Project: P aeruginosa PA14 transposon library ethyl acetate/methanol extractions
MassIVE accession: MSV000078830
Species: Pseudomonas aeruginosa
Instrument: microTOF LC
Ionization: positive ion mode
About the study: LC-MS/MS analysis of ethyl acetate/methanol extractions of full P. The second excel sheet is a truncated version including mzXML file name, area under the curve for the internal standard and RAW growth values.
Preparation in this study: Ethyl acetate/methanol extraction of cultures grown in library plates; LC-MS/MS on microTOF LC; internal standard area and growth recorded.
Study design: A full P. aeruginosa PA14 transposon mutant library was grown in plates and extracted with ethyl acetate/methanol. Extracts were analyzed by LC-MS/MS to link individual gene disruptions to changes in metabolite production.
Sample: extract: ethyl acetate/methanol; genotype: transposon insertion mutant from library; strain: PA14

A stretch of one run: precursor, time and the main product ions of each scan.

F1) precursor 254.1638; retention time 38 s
254.162 (10); 221.104 (2); 220.105 (4); 211.144 (2); 197.125 (6); 196.118 (15); 195.112 (100); 194.126 (13); 194.030 (4); 169.126 (2); 167.118 (21); 156.044 (3); 154.073 (4); 150.090 (2); 125.071 (20); 123.104 (2); 99.059 (2); 98.062 (5); 88.075 (3); 81.049 (2); 70.067 (3)

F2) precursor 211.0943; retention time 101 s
200.050 (6); 197.068 (15); 196.065 (23); 192.071 (5); 184.100 (6); 183.091 (25); 169.070 (7); 168.070 (100); 167.056 (5); 162.105 (6); 153.065 (4); 152.010 (5); 138.126 (12); 130.038 (8); 120.978 (5); 112.022 (6); 110.068 (7); 107.053 (6); 70.067 (6)

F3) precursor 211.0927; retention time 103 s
208.135 (2); 201.016 (5); 198.071 (6); 197.072 (20); 196.066 (26); 195.996 (3); 185.095 (4); 184.097 (4); 183.094 (18); 182.084 (5); 181.070 (11); 179.058 (6); 170.081 (3); 169.074 (8); 168.070 (100); 166.057 (3); 163.121 (3); 156.076 (5); 154.060 (4); 144.046 (3); 143.076 (3); 131.065 (4); 120.054 (4); 110.071 (6); 98.101 (3); 95.057 (5); 93.048 (3); 83.067 (3)

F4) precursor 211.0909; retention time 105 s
207.125 (3); 198.074 (7); 197.071 (13); 196.063 (40); 193.061 (3); 184.100 (6); 183.093 (34); 182.092 (4); 181.086 (4); 179.057 (6); 169.069 (15); 168.068 (100); 167.060 (3); 166.063 (6); 155.082 (4); 154.075 (6); 128.068 (4); 111.079 (3); 110.074 (10); 90.036 (4)

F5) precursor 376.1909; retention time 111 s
343.168 (8); 313.188 (9); 312.194 (53); 311.195 (7); 303.129 (9); 294.177 (14); 291.142 (8); 279.096 (8); 267.144 (11); 245.135 (12); 241.080 (12); 240.140 (18); 239.137 (100); 235.149 (9); 233.130 (10); 230.157 (22); 229.153 (58); 227.141 (8); 217.106 (19); 212.081 (9); 209.093 (11); 201.118 (11); 200.072 (10); 199.068 (9); 185.091 (8); 183.141 (13); 182.090 (9); 181.092 (14); 163.089 (11); 153.107 (19); 125.069 (27); 116.072 (19); 110.074 (10); 102.054 (19); 86.095 (12); 72.074 (9)

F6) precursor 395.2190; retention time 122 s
346.154 (11); 345.159 (11); 334.170 (19); 327.173 (13); 315.174 (14); 314.177 (16); 304.173 (11); 301.145 (19); 296.133 (11); 276.168 (11); 267.133 (35); 266.127 (100); 250.099 (25); 249.099 (58); 240.140 (11); 239.131 (17); 235.119 (16); 226.098 (12); 222.119 (12); 221.105 (11); 217.118 (51); 208.080 (16); 199.113 (17); 197.124 (10); 171.080 (15); 168.100 (14); 167.060 (10); 165.134 (14); 155.093 (28); 145.080 (12); 127.096 (12); 111.080 (10); 110.071 (86); 99.069 (12); 86.096 (20); 70.070 (11)

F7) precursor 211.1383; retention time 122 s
198.080 (4); 197.070 (47); 196.062 (31); 194.117 (4); 183.093 (28); 182.090 (4); 179.057 (8); 171.055 (6); 169.077 (18); 168.069 (100); 167.060 (5); 165.074 (5); 154.069 (8); 152.049 (7); 151.138 (5); 148.106 (8); 144.069 (6); 138.133 (6); 95.069 (7); 83.064 (9)

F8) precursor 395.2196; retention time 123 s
363.182 (18); 345.169 (23); 339.204 (10); 334.179 (9); 328.132 (16); 322.175 (10); 321.195 (9); 318.148 (9); 314.171 (12); 310.216 (11); 302.158 (12); 283.031 (8); 266.127 (100); 250.097 (8); 249.099 (30); 248.110 (11); 248.027 (8); 244.167 (16); 237.088 (9); 236.098 (9); 235.109 (22); 233.106 (8); 218.118 (15); 217.116 (44); 211.144 (14); 209.093 (9); 207.121 (12); 195.113 (8); 187.118 (10); 181.096 (12); 176.095 (8); 168.050 (8); 155.094 (63); 141.108 (10); 110.075 (52); 86.098 (10)

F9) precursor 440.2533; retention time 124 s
329.167 (9); 328.157 (12); 327.164 (27); 326.190 (10); 325.188 (15); 312.139 (6); 310.140 (23); 309.132 (13); 308.163 (13); 300.162 (6); 272.146 (6); 264.156 (6); 249.132 (6); 245.088 (6); 231.113 (6); 230.113 (28); 229.158 (35); 227.104 (7); 213.110 (20); 212.104 (100); 211.143 (33); 197.069 (9); 196.060 (28); 195.074 (18); 185.094 (6); 184.115 (13); 183.147 (28); 171.076 (11); 167.082 (31); 165.081 (6); 147.114 (10); 141.101 (7); 139.086 (6); 125.068 (9); 116.070 (13); 70.065 (13)

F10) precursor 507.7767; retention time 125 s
491.240 (7); 476.261 (9); 475.213 (9); 474.212 (28); 473.220 (20); 446.219 (12); 413.237 (6); 380.188 (7); 364.173 (7); 363.174 (32); 346.150 (20); 345.167 (23); 337.187 (8); 327.155 (13); 323.173 (7); 315.180 (8); 314.171 (75); 301.149 (13); 286.143 (12); 267.133 (10); 266.127 (43); 250.103 (8); 249.103 (12); 246.123 (12); 241.070 (7); 237.118 (41); 235.122 (23); 226.114 (8); 217.118 (100); 208.112 (17); 191.084 (27); 181.100 (8); 155.094 (17); 110.073 (11); 86.099 (10); 70.068 (8)

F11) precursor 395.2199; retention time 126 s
363.182 (15); 345.159 (11); 339.193 (11); 328.143 (16); 322.178 (10); 319.172 (11); 296.156 (14); 276.136 (8); 267.112 (13); 266.122 (100); 265.092 (9); 250.099 (8); 249.095 (36); 245.224 (10); 245.119 (15); 228.106 (9); 227.112 (11); 219.137 (8); 217.119 (45); 211.087 (9); 205.130 (8); 199.113 (14); 195.142 (9); 187.126 (11); 183.149 (8); 182.102 (11); 181.102 (9); 155.091 (64); 148.075 (8); 136.074 (10); 127.982 (9); 126.092 (9); 115.106 (8); 110.073 (35); 97.050 (8); 70.065 (15)

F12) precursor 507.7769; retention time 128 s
491.236 (10); 475.213 (10); 474.211 (37); 473.225 (13); 446.210 (8); 363.177 (40); 346.157 (12); 345.165 (31); 337.197 (9); 328.678 (13); 328.181 (19); 327.156 (14); 315.179 (10); 314.171 (71); 302.165 (9); 300.151 (9); 296.155 (16); 286.142 (9); 267.122 (12); 266.124 (58); 263.140 (8); 246.122 (16); 237.116 (14); 223.120 (8); 218.124 (11); 217.118 (100); 213.119 (8); 209.095 (9); 208.106 (24); 207.128 (8); 191.081 (21); 183.152 (8); 180.112 (9); 155.096 (12); 110.072 (23); 70.063 (9)

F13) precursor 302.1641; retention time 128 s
278.152 (10); 253.102 (13); 244.127 (37); 234.124 (10); 233.130 (80); 227.104 (31); 223.118 (8); 216.106 (13); 206.136 (8); 205.103 (9); 202.083 (9); 197.133 (44); 195.140 (17); 188.108 (8); 171.138 (10); 170.135 (8); 170.064 (11); 169.134 (100); 156.108 (9); 147.074 (24); 146.065 (8); 137.075 (22); 136.076 (26); 131.065 (8); 130.053 (31); 128.111 (9); 119.050 (19); 107.046 (8); 101.072 (13); 99.067 (8); 98.063 (12); 91.051 (10); 84.048 (25); 74.068 (8); 72.085 (43); 70.065 (45)

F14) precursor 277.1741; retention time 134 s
264.201 (12); 244.128 (32); 228.107 (9); 227.102 (42); 214.156 (9); 212.145 (31); 211.145 (43); 208.155 (13); 201.134 (8); 197.134 (12); 195.158 (8); 184.152 (13); 183.148 (100); 181.132 (9); 169.133 (53); 167.168 (9); 162.114 (8); 162.057 (8); 155.090 (8); 152.082 (12); 149.085 (9); 147.080 (24); 142.118 (10); 141.147 (8); 137.072 (8); 134.096 (9); 130.056 (24); 126.057 (22); 120.082 (14); 115.092 (11); 101.067 (17); 98.061 (37); 86.098 (16); 84.041 (22); 82.034 (9); 70.065 (75)

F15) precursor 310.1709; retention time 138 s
304.159 (8); 301.179 (9); 300.171 (21); 285.105 (7); 246.224 (11); 245.156 (24); 244.163 (100); 242.170 (7); 239.105 (10); 231.120 (14); 227.154 (7); 226.153 (26); 218.129 (9); 217.128 (42); 209.139 (9); 202.111 (7); 196.112 (7); 193.071 (9); 181.102 (10); 172.110 (7); 166.057 (8); 155.114 (9); 148.109 (7); 147.115 (10); 144.123 (6); 129.102 (14); 121.132 (7); 120.087 (15); 116.051 (8); 110.068 (8); 108.084 (9); 104.052 (14); 101.104 (8); 84.080 (9); 71.071 (8); 70.065 (56)

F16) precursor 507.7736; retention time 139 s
491.237 (26); 474.212 (47); 473.218 (48); 456.208 (26); 385.727 (17); 363.178 (41); 345.167 (31); 328.671 (14); 328.173 (18); 321.671 (18); 320.164 (14); 315.244 (16); 314.176 (58); 312.185 (31); 300.145 (15); 293.191 (15); 286.161 (15); 266.120 (54); 265.109 (16); 249.104 (17); 246.114 (29); 244.168 (18); 239.140 (18); 237.122 (37); 235.122 (44); 233.095 (14); 218.123 (29); 217.119 (100); 215.142 (33); 213.120 (18); 208.115 (25); 199.113 (26); 191.079 (21); 181.102 (21); 155.092 (25); 110.072 (21)

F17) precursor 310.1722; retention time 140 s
300.172 (12); 281.105 (5); 245.139 (9); 244.168 (100); 228.145 (7); 227.147 (4); 226.156 (21); 218.137 (6); 217.133 (46); 210.126 (3); 209.099 (5); 189.141 (3); 171.097 (3); 166.106 (3); 161.975 (5); 159.100 (5); 153.112 (3); 147.117 (39); 147.045 (4); 142.087 (4); 132.088 (4); 130.086 (14); 129.105 (3); 124.075 (5); 121.076 (4); 120.083 (54); 115.085 (8); 112.076 (5); 106.053 (4); 105.057 (7); 104.056 (30); 103.055 (3); 101.116 (3); 84.081 (20); 70.878 (4); 70.066 (23)

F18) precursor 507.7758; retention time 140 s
475.199 (19); 474.217 (38); 473.218 (37); 446.217 (13); 364.179 (11); 363.182 (26); 346.149 (29); 345.166 (21); 328.687 (17); 328.158 (12); 315.189 (12); 314.170 (73); 302.150 (15); 300.144 (17); 266.124 (25); 245.104 (10); 238.132 (11); 237.117 (17); 235.119 (22); 226.118 (14); 217.120 (100); 211.138 (12); 209.099 (21); 208.107 (11); 207.120 (12); 195.095 (11); 191.080 (29); 183.146 (20); 181.095 (27); 155.091 (34); 120.079 (12); 116.070 (14); 110.072 (15); 101.072 (13); 86.100 (23); 70.064 (16)

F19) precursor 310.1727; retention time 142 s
301.175 (4); 300.173 (19); 254.128 (2); 250.069 (2); 245.143 (14); 244.168 (100); 241.110 (2); 227.138 (3); 226.155 (27); 218.143 (6); 217.135 (38); 215.118 (3); 209.126 (2); 199.141 (6); 175.139 (2); 172.116 (4); 163.113 (2); 154.076 (2); 153.099 (6); 148.122 (3); 147.114 (35); 140.088 (3); 130.087 (18); 129.105 (11); 125.074 (3); 121.087 (4); 120.082 (32); 115.088 (3); 104.055 (10); 102.087 (2); 93.073 (2); 84.084 (15); 71.072 (3); 70.067 (25)

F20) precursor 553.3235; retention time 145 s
441.247 (7); 440.256 (11); 422.241 (7); 409.145 (4); 343.200 (17); 327.193 (6); 326.195 (15); 325.191 (22); 321.191 (4); 313.154 (4); 309.147 (18); 292.199 (4); 276.158 (4); 271.107 (5); 267.142 (5); 256.136 (4); 245.118 (6); 244.131 (53); 230.114 (24); 229.155 (100); 213.106 (11); 212.108 (27); 211.144 (38); 203.100 (5); 197.135 (5); 196.078 (5); 195.077 (8); 194.135 (5); 183.146 (18); 167.089 (5); 147.075 (6); 133.970 (6); 120.089 (5); 102.054 (5); 86.099 (10); 70.067 (6)

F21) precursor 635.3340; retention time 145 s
452.879 (5); 427.236 (5); 372.351 (6); 367.667 (6); 360.201 (8); 358.135 (6); 344.173 (5); 343.180 (6); 341.182 (7); 337.149 (6); 325.191 (6); 322.163 (6); 316.165 (5); 315.177 (15); 314.174 (100); 297.157 (6); 295.181 (7); 294.182 (7); 277.096 (5); 263.117 (5); 245.133 (13); 244.137 (9); 241.070 (5); 229.151 (17); 217.123 (33); 215.136 (6); 212.139 (6); 209.093 (5); 199.105 (11); 196.062 (14); 185.174 (6); 183.144 (6); 167.093 (5); 158.105 (5); 126.057 (7); 84.055 (8)

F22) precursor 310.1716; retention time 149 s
300.196 (7); 288.184 (7); 280.134 (8); 274.117 (9); 262.095 (10); 246.174 (10); 245.142 (6); 244.169 (100); 228.107 (8); 227.135 (9); 226.154 (35); 218.139 (17); 217.132 (8); 209.130 (17); 195.078 (8); 194.100 (15); 185.035 (12); 175.097 (11); 156.084 (8); 148.083 (9); 147.103 (5); 130.088 (30); 120.090 (11); 117.077 (11); 115.085 (13); 104.049 (10); 70.066 (34)

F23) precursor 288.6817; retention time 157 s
286.183 (7); 285.084 (8); 251.155 (11); 245.155 (6); 239.115 (7); 234.115 (6); 233.140 (5); 227.136 (7); 224.158 (8); 223.158 (68); 222.158 (6); 215.090 (9); 208.053 (7); 206.127 (15); 195.051 (6); 190.116 (9); 179.138 (7); 178.136 (51); 177.059 (8); 176.060 (8); 167.098 (8); 166.016 (10); 149.077 (9); 138.066 (8); 116.075 (14); 110.073 (100); 107.060 (8); 98.057 (8); 86.101 (5); 81.072 (5); 71.072 (9); 70.065 (10)

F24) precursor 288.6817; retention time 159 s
286.140 (7); 252.150 (8); 251.157 (11); 247.887 (7); 235.120 (7); 234.123 (8); 233.148 (13); 228.164 (12); 224.165 (22); 223.156 (100); 220.151 (9); 205.138 (9); 193.124 (6); 182.116 (7); 180.151 (8); 179.135 (13); 178.136 (75); 175.089 (7); 171.055 (10); 166.065 (8); 158.057 (6); 155.095 (10); 154.044 (6); 151.045 (6); 140.111 (8); 136.089 (7); 130.067 (7); 128.112 (7); 116.071 (41); 111.073 (6); 110.072 (95); 95.064 (22); 93.048 (8); 86.095 (11); 70.065 (16); 67.047 (10)

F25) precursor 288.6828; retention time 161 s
252.155 (3); 251.152 (16); 233.144 (7); 224.164 (6); 223.159 (76); 206.112 (6); 202.111 (5); 193.133 (4); 190.142 (4); 188.064 (4); 183.149 (3); 181.114 (5); 179.135 (3); 178.134 (50); 167.151 (3); 166.053 (8); 156.076 (4); 155.094 (6); 151.131 (4); 149.108 (3); 144.084 (4); 138.021 (4); 130.067 (4); 121.086 (4); 120.082 (3); 116.073 (26); 111.073 (15); 110.140 (4); 110.072 (100); 107.059 (7); 95.059 (7); 93.045 (7); 83.064 (9); 82.062 (3); 81.044 (5); 70.066 (20)

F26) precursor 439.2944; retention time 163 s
344.018 (2); 327.210 (5); 326.209 (30); 324.229 (6); 255.163 (6); 230.149 (5); 229.155 (34); 212.151 (10); 211.144 (100); 184.152 (8); 183.150 (82); 167.148 (3); 126.060 (3); 116.071 (9); 98.061 (5); 86.096 (9); 70.067 (12)

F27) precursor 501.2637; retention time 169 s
409.196 (5); 408.188 (5); 390.186 (7); 388.210 (4); 365.220 (7); 362.172 (4); 339.140 (4); 338.223 (4); 337.224 (19); 318.143 (6); 302.152 (7); 301.188 (6); 269.165 (7); 261.126 (27); 252.132 (18); 245.127 (11); 240.176 (7); 234.130 (4); 233.126 (9); 231.113 (9); 230.115 (100); 229.097 (7); 217.134 (12); 214.090 (5); 213.089 (28); 212.099 (4); 204.136 (9); 184.152 (4); 183.148 (14); 155.084 (14); 147.037 (5); 137.072 (6); 136.079 (12); 127.090 (7); 120.083 (22); 70.066 (15)

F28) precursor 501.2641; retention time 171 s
484.295 (13); 476.269 (8); 415.208 (8); 408.198 (12); 390.191 (10); 365.219 (15); 339.130 (10); 338.235 (10); 337.225 (22); 302.145 (9); 301.191 (8); 289.145 (7); 261.126 (32); 255.155 (7); 252.139 (24); 249.123 (7); 245.131 (26); 241.169 (9); 240.173 (10); 233.133 (18); 231.114 (14); 230.115 (100); 229.099 (33); 224.134 (7); 217.136 (33); 213.091 (29); 199.123 (7); 184.078 (21); 183.150 (33); 183.084 (7); 172.102 (7); 155.082 (46); 136.079 (16); 130.062 (11); 120.081 (18); 70.068 (16)

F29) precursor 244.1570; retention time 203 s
242.150 (6); 216.100 (12); 212.124 (7); 202.083 (8); 201.088 (6); 198.092 (8); 197.090 (10); 196.085 (5); 188.064 (25); 186.094 (10); 185.095 (7); 184.075 (21); 183.087 (7); 176.074 (12); 175.067 (9); 174.019 (6); 173.082 (7); 172.080 (14); 160.069 (8); 159.067 (100); 158.059 (16); 147.068 (12); 146.059 (5); 144.069 (6); 130.059 (6)

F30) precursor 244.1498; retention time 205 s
242.153 (7); 228.144 (10); 227.086 (9); 216.104 (12); 212.108 (12); 210.097 (7); 198.093 (17); 191.074 (6); 188.070 (14); 187.060 (7); 186.090 (27); 185.082 (14); 184.078 (18); 183.067 (8); 179.057 (8); 176.076 (12); 175.062 (33); 174.060 (11); 173.078 (9); 172.075 (37); 168.075 (7); 162.052 (6); 161.076 (8); 160.071 (20); 159.069 (100); 158.059 (29); 157.080 (6); 154.067 (7); 133.042 (10); 116.051 (9); 113.905 (7); 90.042 (8)
